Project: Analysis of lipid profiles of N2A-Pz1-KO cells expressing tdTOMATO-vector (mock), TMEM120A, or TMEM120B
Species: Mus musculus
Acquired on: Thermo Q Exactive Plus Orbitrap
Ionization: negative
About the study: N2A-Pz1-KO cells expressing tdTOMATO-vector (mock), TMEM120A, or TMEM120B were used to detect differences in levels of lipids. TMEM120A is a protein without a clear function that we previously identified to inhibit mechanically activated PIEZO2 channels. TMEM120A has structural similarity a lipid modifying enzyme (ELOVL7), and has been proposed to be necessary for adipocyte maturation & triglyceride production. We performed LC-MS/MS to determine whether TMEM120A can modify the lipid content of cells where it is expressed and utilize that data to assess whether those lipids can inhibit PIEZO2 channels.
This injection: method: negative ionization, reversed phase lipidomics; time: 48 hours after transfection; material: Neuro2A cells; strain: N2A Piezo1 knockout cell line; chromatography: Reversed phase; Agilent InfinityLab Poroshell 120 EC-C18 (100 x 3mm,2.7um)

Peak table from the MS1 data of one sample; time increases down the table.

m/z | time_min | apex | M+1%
529.4234 | 10.79 | 1.0e5 | 37
609.5102 | 10.79 | 8.2e4 | -
473.2824 | 10.79 | 7.4e4 | -
428.2487 | 10.79 | 6.8e4 | -
644.3931 | 10.79 | 6.8e4 | -
464.3146 | 10.80 | 6.9e5 | 31
220.0268 | 10.80 | 3.5e5 | -
425.3038 | 10.80 | 2.6e5 | 29
393.2122 | 10.80 | 1.3e5 | -
507.4415 | 10.80 | 1.1e5 | -
435.3327 | 10.80 | 1.1e5 | -
768.5060 | 10.80 | 1.1e5 | -
511.3637 | 10.80 | 1.1e5 | -
357.2490 | 10.80 | 1.0e5 | -
427.3540 | 10.80 | 8.6e4 | -
663.2324 | 10.80 | 7.6e4 | -
508.4450 | 10.80 | 6.6e4 | -
349.2050 | 10.82 | 3.7e5 | 18
499.2263 | 10.82 | 2.7e5 | -
234.0261 | 10.82 | 1.9e5 | -
317.2304 | 10.82 | 1.4e5 | -
389.2308 | 10.82 | 1.2e5 | -
253.0887 | 10.82 | 1.1e5 | -
547.3070 | 10.82 | 1.0e5 | 38
581.2294 | 10.83 | 2.0e5 | 24
643.5518 | 10.83 | 1.7e5 | 31
307.0412 | 10.83 | 1.2e5 | -
417.3127 | 10.83 | 1.0e5 | -
253.2263 | 10.83 | 9.9e4 | -
546.3174 | 10.83 | 7.5e4 | -
549.3363 | 10.83 | 7.3e4 | -
571.3286 | 10.83 | 6.4e4 | -
227.0540 | 10.85 | 3.0e5 | -
389.3272 | 10.85 | 1.3e5 | 22
726.4937 | 10.85 | 6.4e4 | -
399.3228 | 10.86 | 1.4e5 | 35
369.2453 | 10.86 | 8.5e4 | -
296.0084 | 10.86 | 7.1e4 | -
740.5090 | 10.87 | 4.3e5 | 39
548.3329 | 10.87 | 2.8e5 | -
630.3365 | 10.87 | 1.1e5 | 29
696.3481 | 10.87 | 7.5e4 | 50
614.3442 | 10.89 | 2.3e5 | 28
306.0449 | 10.89 | 1.8e5 | -
339.2328 | 10.89 | 8.7e4 | -
227.0540 | 10.90 | 2.9e5 | -
622.4091 | 10.90 | 7.8e4 | -
455.0134 | 10.90 | 7.8e4 | -
469.0291 | 10.92 | 2.0e5 | -
594.4137 | 10.92 | 8.5e4 | -
347.2415 | 10.93 | 2.4e5 | -
373.0104 | 10.94 | 1.2e5 | -
551.0317 | 10.94 | 7.7e4 | -
405.2233 | 10.96 | 1.3e5 | -
346.2452 | 10.96 | 1.1e5 | -
487.2263 | 10.96 | 7.4e4 | -
837.4802 | 10.96 | 7.0e4 | 56
323.2202 | 10.97 | 3.9e5 | 20
220.0276 | 10.97 | 2.5e5 | -
434.2607 | 10.99 | 2.7e5 | -
491.2387 | 10.99 | 1.9e5 | 33
658.4086 | 10.99 | 8.3e4 | -
784.5275 | 11.00 | 9.0e4 | -
351.1674 | 11.00 | 7.3e4 | -
853.5118 | 11.00 | 7.1e4 | -
363.2094 | 11.01 | 1.8e5 | -
283.2429 | 11.01 | 1.5e5 | -
451.3192 | 11.01 | 1.1e5 | -
669.5671 | 11.01 | 6.8e4 | -
432.2609 | 11.03 | 6.0e5 | -
303.2418 | 11.03 | 3.2e5 | -
303.2401 | 11.03 | 2.3e5 | -
279.3831 | 11.03 | 2.1e5 | -
337.1914 | 11.03 | 2.0e5 | -
520.3404 | 11.03 | 1.7e5 | 28
347.2200 | 11.03 | 1.4e5 | -
280.2273 | 11.03 | 1.3e5 | -
412.2102 | 11.03 | 1.2e5 | -
653.4547 | 11.03 | 9.6e4 | 67
239.0337 | 11.03 | 7.9e4 | -
465.3222 | 11.03 | 7.7e4 | -
467.2386 | 11.04 | 4.2e5 | 36
343.2458 | 11.04 | 4.2e5 | 18
399.2206 | 11.04 | 3.1e5 | -
687.4591 | 11.04 | 2.9e5 | 35
631.4733 | 11.04 | 2.2e5 | 45
367.2460 | 11.04 | 1.9e5 | 29
581.3651 | 11.04 | 1.7e5 | -
423.3840 | 11.04 | 1.7e5 | 36
745.4616 | 11.04 | 1.5e5 | -
339.2539 | 11.04 | 1.3e5 | -
282.2398 | 11.04 | 1.2e5 | -
711.4590 | 11.04 | 1.1e5 | 60
425.2693 | 11.04 | 1.0e5 | -
377.2097 | 11.04 | 9.1e4 | -
239.1289 | 11.04 | 8.5e4 | -
293.1755 | 11.04 | 8.1e4 | -
477.3431 | 11.04 | 8.0e4 | -
431.2646 | 11.04 | 7.9e4 | -
467.2276 | 11.04 | 7.3e4 | -
